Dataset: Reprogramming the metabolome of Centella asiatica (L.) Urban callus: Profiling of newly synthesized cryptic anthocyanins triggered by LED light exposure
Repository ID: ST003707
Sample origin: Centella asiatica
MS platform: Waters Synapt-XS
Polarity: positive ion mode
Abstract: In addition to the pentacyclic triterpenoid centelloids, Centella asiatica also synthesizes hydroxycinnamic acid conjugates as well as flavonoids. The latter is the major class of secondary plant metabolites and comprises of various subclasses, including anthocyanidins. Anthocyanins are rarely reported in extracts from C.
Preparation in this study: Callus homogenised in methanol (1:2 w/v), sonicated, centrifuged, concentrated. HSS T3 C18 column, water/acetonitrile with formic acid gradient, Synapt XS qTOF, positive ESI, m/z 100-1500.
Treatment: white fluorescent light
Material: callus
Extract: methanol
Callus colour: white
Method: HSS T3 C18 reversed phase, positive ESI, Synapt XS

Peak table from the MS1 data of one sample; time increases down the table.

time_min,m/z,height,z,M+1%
11.41,667.426,3.5e2,-,-
11.41,224.149,2.8e2,-,-
11.41,863.376,2.1e2,1,38
11.41,460.297,3.0e2,-,-
11.42,482.282,2.6e2,-,-
11.42,1061.490,2.6e2,-,-
11.44,200.008,2.5e2,-,-
11.45,527.335,3.4e2,-,-
11.45,545.346,2.1e2,-,-
11.46,585.342,2.1e2,-,-
11.48,219.195,7.6e2,-,-
11.50,342.139,4.1e2,1,29
11.50,417.188,2.5e2,-,-
11.52,599.319,3.2e2,-,-
11.52,165.130,2.2e2,-,-
11.53,354.314,3.2e2,-,-
11.54,224.145,2.3e2,-,-
11.55,446.316,6.4e2,-,-
11.55,545.346,3.8e2,-,-
11.55,468.299,3.2e2,-,-
11.56,585.345,2.4e2,1,58
11.57,847.394,2.2e2,1,50
11.57,187.144,3.0e2,-,-
11.62,615.319,2.5e2,-,-
11.63,615.312,2.3e2,-,-
11.63,545.351,4.9e2,-,-
11.63,492.790,2.8e2,-,-
11.63,187.144,2.7e2,-,-
11.64,545.344,4.5e2,-,-
11.64,1006.546,3.3e2,-,-
11.64,585.348,2.6e2,1,39
11.64,280.122,3.1e2,-,-
11.64,585.339,3.0e2,1,35
11.64,359.273,2.2e2,-,-
11.65,585.328,2.5e2,-,-
11.65,984.584,2.2e2,-,-
11.65,546.350,2.2e2,-,-
11.65,1006.577,3.2e2,1,70
11.71,843.494,4.8e2,-,-
11.72,821.496,2.7e2,1,63
